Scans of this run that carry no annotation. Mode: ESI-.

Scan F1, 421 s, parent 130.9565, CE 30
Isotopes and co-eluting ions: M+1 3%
strong (>30%): 125.7800 100.0490 70.8467 53.0543

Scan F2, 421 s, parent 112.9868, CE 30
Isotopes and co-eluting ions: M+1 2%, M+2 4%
strong (>30%): 89.5674

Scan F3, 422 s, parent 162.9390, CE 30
strong (>30%): 61.9870

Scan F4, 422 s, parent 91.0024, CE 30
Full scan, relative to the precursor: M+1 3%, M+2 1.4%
strong (>30%): 80.1964 78.9005 70.2982

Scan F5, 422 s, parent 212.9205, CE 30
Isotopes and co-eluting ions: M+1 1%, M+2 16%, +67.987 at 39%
strong (>30%): 128.9583
medium (5-30%): 210.8750 149.1153 127.0894 123.0236 85.0027 81.0404 64.9690 63.9984 57.9162

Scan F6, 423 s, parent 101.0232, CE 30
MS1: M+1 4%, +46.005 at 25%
strong (>30%): 101.0231 73.0282 55.0175

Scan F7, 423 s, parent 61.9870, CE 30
strong (>30%): 61.9870

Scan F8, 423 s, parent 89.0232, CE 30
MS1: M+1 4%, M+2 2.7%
strong (>30%): 89.0231
medium (5-30%): 82.2244 79.7117 59.0127 54.8685 52.8656

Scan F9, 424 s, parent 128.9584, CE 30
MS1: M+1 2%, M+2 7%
strong (>30%): 115.9323 67.0178

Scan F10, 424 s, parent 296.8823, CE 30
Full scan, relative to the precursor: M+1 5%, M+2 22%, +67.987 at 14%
strong (>30%): 128.9585

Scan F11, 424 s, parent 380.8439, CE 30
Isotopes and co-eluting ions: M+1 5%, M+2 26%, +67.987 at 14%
strong (>30%): 128.9585
medium (5-30%): 214.3851

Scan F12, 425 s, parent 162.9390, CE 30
strong (>30%): 61.9870

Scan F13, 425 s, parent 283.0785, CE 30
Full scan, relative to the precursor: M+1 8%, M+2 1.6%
strong (>30%): 61.9870

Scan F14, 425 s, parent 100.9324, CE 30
strong (>30%): 100.9325
medium (5-30%): 66.8312

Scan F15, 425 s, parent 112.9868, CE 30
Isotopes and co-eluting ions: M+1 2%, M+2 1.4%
strong (>30%): 89.5751 75.1445 75.0687 69.1322 50.5386

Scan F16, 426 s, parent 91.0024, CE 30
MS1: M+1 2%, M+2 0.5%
strong (>30%): 87.0473 57.0717

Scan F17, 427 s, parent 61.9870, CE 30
strong (>30%): 61.9870

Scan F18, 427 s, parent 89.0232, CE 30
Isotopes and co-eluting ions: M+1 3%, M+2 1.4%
strong (>30%): 89.0232
medium (5-30%): 71.0126 63.0257 59.0126

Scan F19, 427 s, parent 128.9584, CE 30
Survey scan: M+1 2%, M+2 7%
strong (>30%): 67.0178 63.7872 57.0333
medium (5-30%): 118.3333 116.3959

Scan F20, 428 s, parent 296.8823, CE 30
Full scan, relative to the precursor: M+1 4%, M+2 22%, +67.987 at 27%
strong (>30%): 128.9586

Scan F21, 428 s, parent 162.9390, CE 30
strong (>30%): 61.9870

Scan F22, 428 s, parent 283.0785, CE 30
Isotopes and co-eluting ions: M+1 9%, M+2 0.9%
strong (>30%): 61.9870

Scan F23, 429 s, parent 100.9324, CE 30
strong (>30%): 100.9324
medium (5-30%): 73.0280 55.0176
weak (<5%): 60.9239

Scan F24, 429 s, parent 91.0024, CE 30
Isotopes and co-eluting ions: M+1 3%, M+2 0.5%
strong (>30%): 54.0619

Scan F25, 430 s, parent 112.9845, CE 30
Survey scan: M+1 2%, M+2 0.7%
strong (>30%): 81.5051 75.6683 71.7096 52.5087 51.9377

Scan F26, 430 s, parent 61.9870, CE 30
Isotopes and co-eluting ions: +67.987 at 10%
strong (>30%): 61.9870

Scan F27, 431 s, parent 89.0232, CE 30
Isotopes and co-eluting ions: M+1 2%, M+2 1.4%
strong (>30%): 89.0232
medium (5-30%): 59.0123

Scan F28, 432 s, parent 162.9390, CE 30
strong (>30%): 61.9870

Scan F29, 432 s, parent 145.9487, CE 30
strong (>30%): 61.9871
medium (5-30%): 113.5802 83.3785 78.2268

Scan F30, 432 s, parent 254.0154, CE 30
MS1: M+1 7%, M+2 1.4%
strong (>30%): 61.9870

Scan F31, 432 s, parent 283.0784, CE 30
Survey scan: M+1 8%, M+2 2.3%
strong (>30%): 61.9870

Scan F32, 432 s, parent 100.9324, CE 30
strong (>30%): 100.9324
medium (5-30%): 73.0282
weak (<5%): 71.9545 55.0176

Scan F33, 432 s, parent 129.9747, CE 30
strong (>30%): 61.9870
weak (<5%): 92.1005 64.9936

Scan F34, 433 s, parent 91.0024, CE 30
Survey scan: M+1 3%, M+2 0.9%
strong (>30%): 88.9357 80.8802 75.0820 65.9466 59.0728 59.0115 55.0509 50.0498

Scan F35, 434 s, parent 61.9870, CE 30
strong (>30%): 61.9870

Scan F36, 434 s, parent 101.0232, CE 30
strong (>30%): 101.0235 55.0175

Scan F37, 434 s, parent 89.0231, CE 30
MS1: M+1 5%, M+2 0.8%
strong (>30%): 89.0233 59.0125
medium (5-30%): 86.1982 74.6125 64.3422 51.2772

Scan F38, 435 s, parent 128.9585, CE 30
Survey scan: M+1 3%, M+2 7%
strong (>30%): 74.4594 67.0176

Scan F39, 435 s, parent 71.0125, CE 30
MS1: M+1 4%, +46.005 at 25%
strong (>30%): 71.0125
medium (5-30%): 56.3564 53.0017 51.0389

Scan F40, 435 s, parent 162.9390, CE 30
strong (>30%): 61.9870

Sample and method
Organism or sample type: Arabidopsis thaliana
MS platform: Thermo Q Exactive HF hybrid Orbitrap
Material: plant tissue
Method: HILIC amide, negative mode
Title: Arabidopsis Nit1 knockout metabolomics
